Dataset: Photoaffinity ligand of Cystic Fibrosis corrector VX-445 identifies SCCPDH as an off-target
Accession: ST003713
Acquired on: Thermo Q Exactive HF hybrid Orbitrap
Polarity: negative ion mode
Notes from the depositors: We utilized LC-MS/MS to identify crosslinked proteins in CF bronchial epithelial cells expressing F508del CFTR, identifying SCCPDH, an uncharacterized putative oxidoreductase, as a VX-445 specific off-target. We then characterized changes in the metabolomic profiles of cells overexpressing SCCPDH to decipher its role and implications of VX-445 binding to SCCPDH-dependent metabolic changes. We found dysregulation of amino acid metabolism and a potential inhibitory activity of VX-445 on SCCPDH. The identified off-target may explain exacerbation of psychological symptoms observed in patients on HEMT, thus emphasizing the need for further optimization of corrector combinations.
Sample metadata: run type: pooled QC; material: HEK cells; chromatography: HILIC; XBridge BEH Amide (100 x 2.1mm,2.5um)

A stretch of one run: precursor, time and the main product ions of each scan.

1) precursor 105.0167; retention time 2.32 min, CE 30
51.6672;919 | 85.3527;999

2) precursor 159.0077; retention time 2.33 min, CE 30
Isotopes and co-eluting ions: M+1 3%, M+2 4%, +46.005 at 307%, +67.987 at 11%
87.0067;43 | 92.9956;42 | 105.0167;37 | 131.0129;999 | 159.0079;120

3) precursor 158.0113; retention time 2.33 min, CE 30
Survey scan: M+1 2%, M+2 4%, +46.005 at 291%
130.0165;999 | 131.0128;370 | 145.9682;33 | 158.0118;137

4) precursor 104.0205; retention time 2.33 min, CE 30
51.5785;999 | 80.9393;959

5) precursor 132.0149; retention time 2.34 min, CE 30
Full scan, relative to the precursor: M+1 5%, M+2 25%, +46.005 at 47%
58.8295;777 | 64.3685;783 | 67.0356;663 | 78.1669;773 | 82.5879;778 | 88.0287;771 | 97.4251;749 | 107.7895;754 | 132.0123;999

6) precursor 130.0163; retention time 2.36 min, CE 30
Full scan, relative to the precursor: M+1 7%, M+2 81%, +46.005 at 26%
57.9640;881 | 66.5062;844 | 80.3153;999 | 85.1788;827 | 123.3312;979

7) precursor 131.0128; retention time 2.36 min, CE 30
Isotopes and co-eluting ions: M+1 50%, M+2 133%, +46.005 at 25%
73.0487;641 | 113.8634;670 | 119.9776;681 | 131.0131;999

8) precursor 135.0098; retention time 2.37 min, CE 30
60.5060;999 | 67.7420;845 | 74.9045;982 | 84.9640;937 | 94.3790;831 | 129.3845;979

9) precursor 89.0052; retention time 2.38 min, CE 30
52.9968;836 | 60.0674;999

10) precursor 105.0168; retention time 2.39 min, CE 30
95.1952;999

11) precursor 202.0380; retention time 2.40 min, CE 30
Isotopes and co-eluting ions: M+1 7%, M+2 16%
53.9537;15 | 66.9220;15 | 86.0100;49 | 87.0063;27 | 114.0237;34 | 115.0198;54 | 122.8624;15 | 129.0195;28 | 140.0396;20 | 147.0758;16 | 157.0151;50 | 158.0293;16 | 172.9560;15 | 182.9864;19 | 185.0462;23 | 202.0378;999

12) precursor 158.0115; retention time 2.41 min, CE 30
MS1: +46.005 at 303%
130.0162;999 | 131.0128;341 | 153.0213;112 | 158.0113;157

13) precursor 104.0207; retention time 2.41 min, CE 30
51.6222;793 | 56.3159;983 | 59.0489;895 | 64.5302;846 | 65.2821;999 | 68.6478;906

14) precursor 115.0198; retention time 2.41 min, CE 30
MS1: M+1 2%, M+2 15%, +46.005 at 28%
55.1791;17 | 71.0139;20 | 91.2698;16 | 115.0201;999

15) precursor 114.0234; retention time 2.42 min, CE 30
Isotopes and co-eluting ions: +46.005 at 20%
56.1207;44 | 92.7322;54 | 114.0235;999

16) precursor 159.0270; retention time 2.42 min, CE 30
56.9058;380 | 68.9958;625 | 92.9957;999 | 131.0130;993 | 143.8860;402 | 159.0270;679

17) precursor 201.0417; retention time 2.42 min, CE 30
89.0244;999 | 201.0403;89

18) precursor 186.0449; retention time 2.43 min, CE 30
71.0137;56 | 114.0234;520 | 115.0198;355 | 186.0450;999

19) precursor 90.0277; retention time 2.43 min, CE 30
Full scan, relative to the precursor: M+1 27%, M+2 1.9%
69.9711;13 | 72.0172;37 | 83.8891;13 | 88.0119;38 | 90.0275;999

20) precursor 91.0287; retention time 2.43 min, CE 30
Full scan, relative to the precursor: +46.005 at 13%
69.0727;29 | 70.9163;28 | 73.0180;39 | 79.1093;30 | 81.0548;30 | 81.8911;29 | 91.0287;999

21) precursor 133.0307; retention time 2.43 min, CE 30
52.9104;367 | 59.0137;999 | 115.0203;696

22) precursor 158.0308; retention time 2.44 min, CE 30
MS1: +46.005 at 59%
94.4891;573 | 99.9252;999 | 101.9240;929 | 150.2521;579

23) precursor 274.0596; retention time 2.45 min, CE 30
65.4262;443 | 102.2271;495 | 126.2493;588 | 143.8191;524 | 156.6806;511 | 211.3888;999

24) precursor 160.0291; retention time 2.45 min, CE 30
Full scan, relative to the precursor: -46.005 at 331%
63.0845;335 | 78.0434;366 | 92.0804;372 | 114.0235;898 | 115.0201;999 | 115.9694;409 | 153.9581;370

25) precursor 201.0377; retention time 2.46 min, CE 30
89.0243;999

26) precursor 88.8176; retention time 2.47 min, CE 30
71.0138;999 | 75.8918;104 | 87.0086;527

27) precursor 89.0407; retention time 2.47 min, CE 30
71.0139;999 | 87.0089;597

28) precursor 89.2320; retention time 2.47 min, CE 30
71.0138;999 | 72.9931;132 | 87.0088;629

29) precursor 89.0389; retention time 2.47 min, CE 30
71.0138;999 | 87.0088;611

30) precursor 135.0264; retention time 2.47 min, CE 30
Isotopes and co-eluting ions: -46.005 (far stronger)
58.2813;63 | 87.4709;67 | 88.7380;72 | 104.1701;68 | 115.0201;999

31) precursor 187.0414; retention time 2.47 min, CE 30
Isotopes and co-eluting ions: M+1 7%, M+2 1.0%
71.0137;32 | 115.0201;497 | 187.0415;999

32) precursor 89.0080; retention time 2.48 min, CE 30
55.9780;153 | 70.9283;142 | 71.0137;999 | 87.0088;711

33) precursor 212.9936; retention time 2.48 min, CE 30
141.9808;283 | 174.8399;220 | 192.9904;999 | 195.9891;239

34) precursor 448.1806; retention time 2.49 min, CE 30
50.2563;106 | 114.0814;95 | 117.3068;99 | 134.6522;97 | 134.7627;95 | 187.0414;999 | 202.2885;98

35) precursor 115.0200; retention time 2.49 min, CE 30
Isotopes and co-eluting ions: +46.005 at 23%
65.3286;14 | 70.0504;14 | 71.0138;20 | 102.1908;15 | 115.0199;999

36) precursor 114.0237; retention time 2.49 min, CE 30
52.8691;52 | 58.3220;54 | 60.3469;53 | 70.4245;51 | 114.0236;999

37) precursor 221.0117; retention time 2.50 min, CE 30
130.9791;28 | 148.9903;699 | 154.9914;106 | 200.9977;41 | 221.0116;999

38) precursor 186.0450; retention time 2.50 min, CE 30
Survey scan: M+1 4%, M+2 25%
71.0139;55 | 114.0237;507 | 115.0201;350 | 186.0451;999

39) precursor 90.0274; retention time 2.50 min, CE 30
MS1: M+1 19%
63.0356;10 | 72.0173;54 | 88.0120;40 | 90.0278;999

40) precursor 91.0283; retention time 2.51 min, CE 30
71.0139;23 | 73.0180;39 | 89.0130;26 | 91.0287;999

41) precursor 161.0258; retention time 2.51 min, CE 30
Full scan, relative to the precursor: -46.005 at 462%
81.2428;172 | 115.0198;999 | 127.6049;211 | 142.8811;207

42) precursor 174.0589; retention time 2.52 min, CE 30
61.9883;999 | 79.8922;268 | 108.1104;251 | 154.9926;503

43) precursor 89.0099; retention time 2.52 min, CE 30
71.0138;999 | 87.0088;590

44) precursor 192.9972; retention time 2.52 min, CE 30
65.0986;90 | 93.1045;96 | 104.9387;82 | 192.9987;999

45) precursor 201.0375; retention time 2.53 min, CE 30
89.0243;999

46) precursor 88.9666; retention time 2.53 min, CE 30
71.0139;999 | 72.9930;177 | 87.0088;553

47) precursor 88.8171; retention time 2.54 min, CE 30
71.0139;999 | 72.9928;152 | 87.0088;619

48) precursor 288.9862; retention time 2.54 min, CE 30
89.0243;260 | 90.9700;161 | 115.0205;165 | 192.9973;339 | 218.9282;152 | 219.8674;179 | 228.9901;413 | 231.9243;152 | 268.9834;196 | 270.9759;965 | 288.9870;999

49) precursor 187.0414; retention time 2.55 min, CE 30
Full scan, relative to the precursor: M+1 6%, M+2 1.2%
71.0140;26 | 115.0201;489 | 187.0415;999

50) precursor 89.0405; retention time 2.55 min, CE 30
71.0138;999 | 87.0085;673

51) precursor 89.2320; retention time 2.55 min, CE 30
71.0138;999 | 87.0088;537

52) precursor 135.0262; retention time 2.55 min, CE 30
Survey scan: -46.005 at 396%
54.9218;50 | 58.9264;50 | 94.9935;52 | 95.9986;61 | 115.0202;999

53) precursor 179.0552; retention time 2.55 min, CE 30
88.0107;195 | 92.9958;624 | 106.9349;213 | 115.0201;186 | 122.8933;999 | 130.9916;259

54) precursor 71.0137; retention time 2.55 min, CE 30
71.0137;999

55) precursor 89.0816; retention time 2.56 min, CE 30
71.0138;999 | 76.0031;170 | 87.0087;825

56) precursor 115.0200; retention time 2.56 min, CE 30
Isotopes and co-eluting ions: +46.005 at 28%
59.9207;22 | 71.0135;31 | 95.7270;20 | 115.0198;999

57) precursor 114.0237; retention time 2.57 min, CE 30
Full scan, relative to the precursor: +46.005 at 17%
63.9318;83 | 65.5655;84 | 82.4789;91 | 85.1581;95 | 93.1053;110 | 101.6870;88 | 114.0237;999

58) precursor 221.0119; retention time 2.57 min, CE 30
73.9709;24 | 148.9906;699 | 154.9919;131 | 192.9868;30 | 200.9967;63 | 201.0175;30 | 221.0118;999

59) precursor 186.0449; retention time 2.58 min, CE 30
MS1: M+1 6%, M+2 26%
71.0138;43 | 114.0237;476 | 115.0200;319 | 186.0450;999

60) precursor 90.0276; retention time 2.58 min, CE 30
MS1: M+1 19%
72.0172;55 | 76.9547;11 | 81.0087;13 | 88.0121;33 | 90.0277;999

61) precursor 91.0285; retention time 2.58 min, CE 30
69.1871;27 | 76.3890;28 | 91.0285;999

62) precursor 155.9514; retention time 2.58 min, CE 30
89.0244;146 | 99.9258;999 | 115.9200;102

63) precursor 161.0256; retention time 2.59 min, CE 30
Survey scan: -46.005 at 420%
55.2855;292 | 74.6853;324 | 76.3100;266 | 90.1622;335 | 115.0203;999 | 140.9962;430
